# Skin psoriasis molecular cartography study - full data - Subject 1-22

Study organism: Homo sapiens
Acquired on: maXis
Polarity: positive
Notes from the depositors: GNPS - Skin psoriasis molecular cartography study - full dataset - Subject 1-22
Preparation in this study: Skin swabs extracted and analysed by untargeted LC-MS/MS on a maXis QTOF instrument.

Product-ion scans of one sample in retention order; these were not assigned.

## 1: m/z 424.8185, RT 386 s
117.090[100],233.172[68],175.132[67],309.274[43],157.124[40],99.081[39],389.248[35],115.076[31],331.209[28],365.144[28],255.154[26],108.086[19],81.029[17],422.259[17],291.214[16],423.276[16],133.100[16],197.116[16]

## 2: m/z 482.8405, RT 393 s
117.054[100],400.308[23],117.088[21],227.200[20],175.095[17],233.174[17],233.135[13],175.132[12],399.308[12],283.262[12],284.265[11],81.031[11],465.336[10],99.080[10],291.183[7],401.314[6],118.059[6],209.118[6]

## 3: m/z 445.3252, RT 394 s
117.091[100],175.132[80],233.174[34],291.217[14],99.078[8],283.263[8],443.299[6],115.075[6],176.135[6],349.255[6],118.094[5],251.181[5],146.111[5],425.310[4],367.264[4],204.153[4],157.122[4],407.303[4]

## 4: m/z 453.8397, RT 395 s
117.091[100],175.133[47],233.174[33],131.069[16],349.258[10],291.216[8],204.154[6],176.138[6],99.079[5],389.254[5],193.139[5],377.328[5],186.123[4],425.308[4],118.095[4],234.176[4],133.086[4],135.104[3]

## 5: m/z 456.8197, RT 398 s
117.091[100],175.132[63],233.175[44],81.031[35],389.248[24],447.291[21],291.215[20],186.121[19],157.123[17],99.081[15],331.212[14],313.197[14],215.142[13],118.094[11],234.174[10],115.074[8],176.134[8],429.278[8]

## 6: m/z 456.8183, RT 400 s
117.092[100],175.132[70],389.250[51],81.032[43],447.291[38],233.174[32],291.217[23],186.121[19],157.124[18],441.322[18],99.080[17],215.143[17],423.313[12],331.225[12],118.093[11],115.075[11],455.313[10],371.245[10]

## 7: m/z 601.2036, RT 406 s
601.204[100],381.094[14],479.167[9],233.077[9],157.120[3],599.382[3],177.114[3],175.133[2],99.081[2],598.460[2],133.084[2],137.131[2],599.426[2],115.074[2],415.251[2],117.091[2],581.413[1],235.115[1]

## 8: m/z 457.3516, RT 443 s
457.351[100],361.330[23],362.335[7],383.271[5],151.097[5],455.312[4],225.164[4],455.344[4],99.079[3],439.337[3],233.170[3],175.131[3],231.123[3],133.087[3],300.228[3],111.047[3],127.074[2],295.269[2]

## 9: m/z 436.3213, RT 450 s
117.090[100],175.132[78],99.081[41],157.120[33],233.174[22],115.075[22],118.096[7],215.161[7],239.147[7],158.124[6],234.177[6],133.084[5],135.103[5],421.339[4],407.302[4],97.064[4],425.310[4],101.098[4]

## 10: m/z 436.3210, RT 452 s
117.091[100],175.132[70],157.122[38],233.174[36],239.150[33],99.080[27],291.217[23],115.075[17],101.097[12],421.351[11],118.094[11],151.097[10],176.134[8],133.084[8],97.064[8],417.335[7],153.123[6],201.160[6]
